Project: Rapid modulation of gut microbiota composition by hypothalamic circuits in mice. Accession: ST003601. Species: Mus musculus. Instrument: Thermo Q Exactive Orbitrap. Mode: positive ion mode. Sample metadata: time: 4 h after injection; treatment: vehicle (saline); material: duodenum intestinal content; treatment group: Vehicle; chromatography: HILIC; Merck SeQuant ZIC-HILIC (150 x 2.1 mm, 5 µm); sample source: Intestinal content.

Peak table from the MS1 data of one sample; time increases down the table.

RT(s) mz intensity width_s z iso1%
574 182.9851 6.6e5 57 - -
574 786.6003 5.2e5 19 1 45
574 118.0767 4.7e5 10 - -
574 391.1971 4.2e5 26 - -
574 423.2595 3.6e5 16 1 24
574 286.1757 3.0e5 19 - -
574 202.0709 2.9e5 13 - -
574 145.1053 2.2e5 19 - -
574 343.1971 2.2e5 16 - -
574 330.2020 2.1e5 19 - -
574 543.3127 2.0e5 10 - -
574 403.2183 2.0e5 26 - -
574 225.0980 1.6e5 90 - -
574 402.2341 1.5e5 23 - -
574 142.0862 1.5e5 16 - -
574 227.1389 1.2e5 13 - -
574 125.0708 1.1e5 29 - -
574 521.5115 1.1e5 32 - -
574 276.1437 1.1e5 26 - -
574 472.2759 1.1e5 23 - -
574 67.0292 1.1e5 77 - -
574 184.9854 9.1e4 29 - -
574 113.0345 8.9e4 26 - -
574 553.3330 7.3e4 16 - -
574 89.0709 6.2e4 26 - -
574 68.0496 5.9e4 39 - -
574 312.1913 5.8e4 19 - -
574 97.0397 4.9e4 32 - -
577 73.0842 1.2e6 13 - -
577 159.1127 7.7e5 13 - -
577 758.5688 7.6e5 19 1 45
577 67.0418 5.5e5 64 - -
577 136.0427 4.0e5 13 - -
577 387.2232 2.7e5 26 - -
577 488.2703 2.6e5 13 - -
577 782.5686 2.1e5 22 1 55
577 605.3286 2.0e5 13 - -
577 416.2501 1.9e5 19 - -
577 125.1066 1.7e5 16 - -
577 430.2655 1.6e5 23 - -
577 447.2438 1.3e5 26 - -
577 784.5803 1.3e5 19 - -
577 82.0526 1.0e5 45 - -
577 178.1227 8.0e4 23 - -
577 152.0818 7.9e4 32 - -
577 363.1692 7.3e4 26 - -
577 513.3024 6.8e4 16 - -
577 454.2338 6.6e4 16 - -
577 83.0490 6.0e4 16 - -
577 559.3074 5.9e4 26 - -
581 233.1494 1.4e6 19 - -
581 376.1862 1.2e6 19 1 19
581 357.2128 1.0e6 23 1 19
581 431.2496 7.3e5 13 - -
581 294.1542 6.1e5 26 - -
581 247.1285 3.1e5 19 - -
581 171.1491 2.2e5 32 - -
581 285.1013 2.0e5 10 - -
581 405.2339 1.7e5 10 - -
581 201.1232 1.4e5 23 - -
581 217.1183 1.1e5 23 - -
581 180.1018 1.0e5 26 - -
581 306.2788 1.0e5 55 - -
581 344.2273 9.6e4 32 - -
581 318.1655 9.5e4 19 - -
581 380.1810 9.1e4 26 - -
581 151.0969 7.8e4 32 - -
581 110.0545 7.7e4 39 - -
581 224.0117 7.7e4 26 - -
581 92.0369 6.9e4 55 - -
581 115.0633 6.9e4 38 - -
581 382.1968 6.7e4 23 - -
581 124.0869 6.7e4 29 - -
581 81.0643 5.9e4 39 - -
584 74.0965 1.1e6 19 - -
584 488.2499 1.1e6 19 1 26
584 316.1863 9.5e5 13 - -
584 61.0399 8.7e5 41 - -
584 456.2812 7.5e5 16 1 19
584 345.2128 7.0e5 16 - -
584 359.2284 6.5e5 16 1 24
584 317.1815 6.0e5 16 - -
584 105.0423 5.2e5 39 - -
584 613.2816 5.1e5 16 1 29
584 332.1811 4.4e5 29 - -
584 242.1497 3.7e5 13 - -
584 243.1339 3.5e5 13 - -
584 88.0393 3.4e5 89 - -
584 460.2762 3.2e5 19 - -
584 122.0270 2.8e5 16 - -
584 139.0502 2.7e5 26 - -
584 304.1862 2.6e5 29 - -
584 160.1331 2.5e5 16 - -
584 117.1024 2.2e5 16 - -
584 116.1071 2.2e5 32 - -
584 187.1076 2.0e5 26 - -
584 133.0990 1.9e5 26 - -
584 102.0663 1.8e5 23 - -
584 142.1105 1.3e5 26 - -
584 173.1285 1.2e5 13 - -
584 132.0769 1.2e5 26 - -
584 213.9827 1.2e5 29 - -
584 229.1181 1.1e5 23 - -
584 132.0612 1.0e5 26 - -
584 531.3108 9.2e4 32 - -
584 409.2437 8.6e4 23 - -
584 156.1383 6.5e4 42 - -
584 332.1703 6.4e4 19 - -
584 202.1072 6.0e4 19 - -
584 95.0635 5.9e4 35 - -
584 98.0601 5.8e4 52 - -
584 502.4972 5.7e4 39 - -
584 502.2862 5.1e4 13 - -
584 158.0812 4.9e4 32 - -
587 221.0954 1.2e6 16 - -
587 331.1972 1.1e6 16 - -
587 116.0819 9.4e5 13 - -
587 212.1028 6.0e5 19 - -
587 281.1493 5.7e5 13 - -
587 272.1603 3.8e5 13 - -
587 148.0604 3.3e5 13 - -
587 142.1227 2.8e5 19 - -
587 334.1966 1.7e5 13 - -
587 174.1124 1.4e5 29 - -
587 300.1440 1.2e5 13 - -
587 200.1645 1.1e5 29 - -
587 292.1319 1.1e5 13 - -
590 290.1707 7.1e5 19 - -
590 203.1390 6.7e5 23 - -
590 294.1445 5.3e5 13 - -
590 175.1079 1.2e5 19 - -
590 527.3184 1.1e5 29 - -
594 245.1606 1.2e6 10 - -
594 150.1125 9.3e5 13 - -
594 121.0647 6.7e5 10 - -
594 501.3030 5.0e5 19 - -
597 60.0811 3.9e5 64 - -
603 92.0023 8.4e5 12 - -
603 257.1469 7.4e5 16 - -
603 156.0421 6.0e5 16 - -
603 92.1103 5.1e5 34 - -
603 176.1392 4.5e5 16 - -
603 302.1708 3.0e5 22 - -
603 73.0882 2.0e5 19 - -
606 119.0930 7.3e5 19 - -
606 130.0498 2.8e5 64 - -
612 75.0756 1.0e6 9 - -
612 245.1606 9.4e5 9 - -
612 160.0968 8.5e5 9 - -
612 71.0686 3.4e5 9 - -
612 759.5711 1.7e5 25 - -
616 126.0548 6.4e5 41 - -
616 246.1445 5.5e5 13 - -
616 161.0920 4.8e5 13 - -
616 218.1209 4.1e5 41 - -
616 200.1644 3.9e5 28 - -
616 114.0917 3.8e5 19 - -
616 347.1921 1.7e5 19 - -
616 148.0427 1.7e5 22 - -
616 387.2234 1.5e5 13 - -
616 786.5991 1.5e5 28 1 56
616 102.0663 1.1e5 9 - -
616 252.1049 1.1e5 29 - -
616 220.1330 1.1e5 13 - -
619 64.0160 1.4e6 13 1 4
619 141.0659 1.3e6 16 - -
619 79.0291 7.4e5 221 - -
619 132.1060 5.2e5 35 - -
619 247.1287 2.7e5 19 - -
619 290.1708 2.6e5 19 - -
619 171.1493 2.1e5 29 - -
619 361.2077 1.3e5 22 - -
619 130.1087 1.0e5 25 - -
622 94.0526 6.3e5 504 - -
622 176.0916 4.3e5 16 - -
622 196.0969 4.2e5 13 - -
622 204.1229 3.1e5 25 - -
622 146.1174 2.6e5 32 - -
622 81.0644 7.2e4 48 - -
625 255.0972 1.4e6 10 - -
625 175.1077 9.6e5 13 - -
625 162.0554 6.4e5 29 - -
625 116.1067 5.9e5 16 - -
625 106.0863 5.8e5 19 - -
625 88.0757 5.0e5 32 - -
625 162.1258 4.3e5 19 - -
625 488.2498 2.7e5 16 - -
625 279.1913 1.6e5 13 - -
625 139.0504 9.8e4 19 - -
625 105.0700 9.7e4 35 - -
625 96.0574 7.0e4 51 - -
625 86.0237 4.6e4 19 - -
628 105.0423 1.5e6 19 - -
628 176.1134 1.4e6 35 - -
628 162.1216 1.4e6 19 - -
628 178.0864 9.7e5 10 - -
628 133.0318 8.6e5 50 - -
628 134.0812 7.9e5 16 - -
628 162.1014 7.3e5 25 - -
628 122.0964 7.2e5 32 - -
